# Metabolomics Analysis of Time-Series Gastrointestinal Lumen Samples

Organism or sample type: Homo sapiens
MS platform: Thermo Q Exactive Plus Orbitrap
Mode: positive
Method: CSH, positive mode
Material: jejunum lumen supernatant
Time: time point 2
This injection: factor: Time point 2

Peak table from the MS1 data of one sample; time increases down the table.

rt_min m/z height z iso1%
4.99 217.1056 1.7e5 - -
4.99 530.8624 1.0e5 - -
5.00 603.4074 4.5e5 1 40
5.00 626.4833 1.7e5 - -
5.00 534.8744 1.6e5 - -
5.00 173.0791 1.5e5 - -
5.00 177.0222 7.7e4 - -
5.00 598.4520 1.9e5 1 43
5.00 1216.7755 1.6e5 1 58
5.00 246.2440 8.1e4 - -
5.00 157.0841 7.6e4 - -
5.01 214.0678 1.9e5 - -
5.01 1231.7464 1.8e5 1 72
5.01 198.1967 1.2e5 - -
5.02 535.4372 1.9e5 - -
5.02 398.8990 1.4e5 - -
5.02 557.4193 1.2e5 - -
5.02 449.1553 8.1e4 - -
5.02 136.1054 7.8e4 - -
5.03 1215.7719 1.7e5 - -
5.03 580.4956 1.3e5 - -
5.03 478.8452 1.1e5 - -
5.03 1210.8157 1.0e5 1 90
5.03 434.0185 8.0e4 - -
5.05 196.1619 1.2e5 - -
5.06 128.9540 1.0e5 - -
5.06 198.9575 8.5e4 - -
5.06 214.1234 8.0e4 - -
5.06 418.3693 4.2e5 1 29
5.06 356.9106 3.0e5 - -
5.06 463.4278 2.1e5 1 42
5.06 414.8698 1.2e5 - -
5.06 456.8579 1.2e5 - -
5.06 626.3508 9.4e4 - -
5.06 460.2710 9.0e4 - -
5.06 505.4743 8.8e4 - -
5.06 440.3515 8.0e4 - -
5.06 243.2440 7.4e4 - -
5.07 294.9400 2.3e5 - -
5.07 214.1158 1.2e5 - -
5.07 138.0919 1.1e5 - -
5.08 488.8742 2.3e5 - -
5.08 430.2450 1.8e5 - -
5.08 494.5681 8.9e4 - -
5.09 198.1774 2.8e5 - -
5.09 130.1618 1.4e5 - -
5.09 415.2127 9.0e4 - -
5.09 196.1212 8.6e4 - -
5.09 158.1546 8.0e4 - -
5.09 301.1490 7.8e4 - -
5.10 214.0303 4.7e5 - -
5.10 449.3391 2.9e5 - -
5.10 214.0636 1.0e5 - -
5.10 196.1566 7.8e4 - -
5.10 160.0316 7.5e4 - -
5.11 866.5249 8.6e4 - -
5.11 190.1229 8.3e4 - -
5.12 397.3803 8.5e4 - -
5.12 759.5752 1.9e5 - -
5.12 214.1131 1.5e5 - -
5.12 933.5097 1.1e5 - -
5.13 808.0645 3.9e5 1 15
5.13 768.5549 2.6e5 - -
5.13 838.5484 1.5e5 2 74
5.13 837.0448 1.2e5 2 99
5.13 184.8954 1.1e5 - -
5.14 769.5551 2.5e5 2 50
5.14 802.5490 2.2e5 2 80
5.14 1456.6598 2.2e5 - -
5.14 805.0548 1.6e5 - -
5.14 125.0002 1.3e5 - -
5.15 184.0741 4.9e5 - -
5.15 758.5727 4.3e5 - -
5.15 179.6456 3.9e5 - -
5.15 1131.8627 3.2e5 2 159
5.15 1524.1462 2.1e5 1 96
5.15 1126.8477 1.6e5 2 145
5.15 736.5664 1.5e5 2 81
5.15 1165.8551 1.4e5 2 138
5.15 185.1414 1.0e5 - -
5.15 159.0271 1.0e5 - -
5.15 1434.1797 4.8e5 1 76
5.15 797.5336 4.4e5 1 45
5.15 773.5692 4.3e5 2 111
5.15 775.6463 2.8e5 1 41
5.15 179.6507 2.5e5 - -
5.15 943.5388 2.5e5 1 29
5.15 184.8903 2.4e5 - -
5.15 766.5555 2.3e5 1 32
5.15 623.3886 2.2e5 1 65
5.15 841.5568 2.0e5 2 130
5.15 876.0522 2.0e5 2 136
5.15 770.5587 1.9e5 2 66
5.15 865.5218 1.7e5 - -
5.15 724.5089 1.6e5 - -
5.15 872.5409 1.6e5 - -
5.15 836.5429 1.5e5 - -
5.15 870.5354 1.4e5 1 85
5.15 781.5712 1.3e5 - -
5.15 937.5217 1.3e5 - -
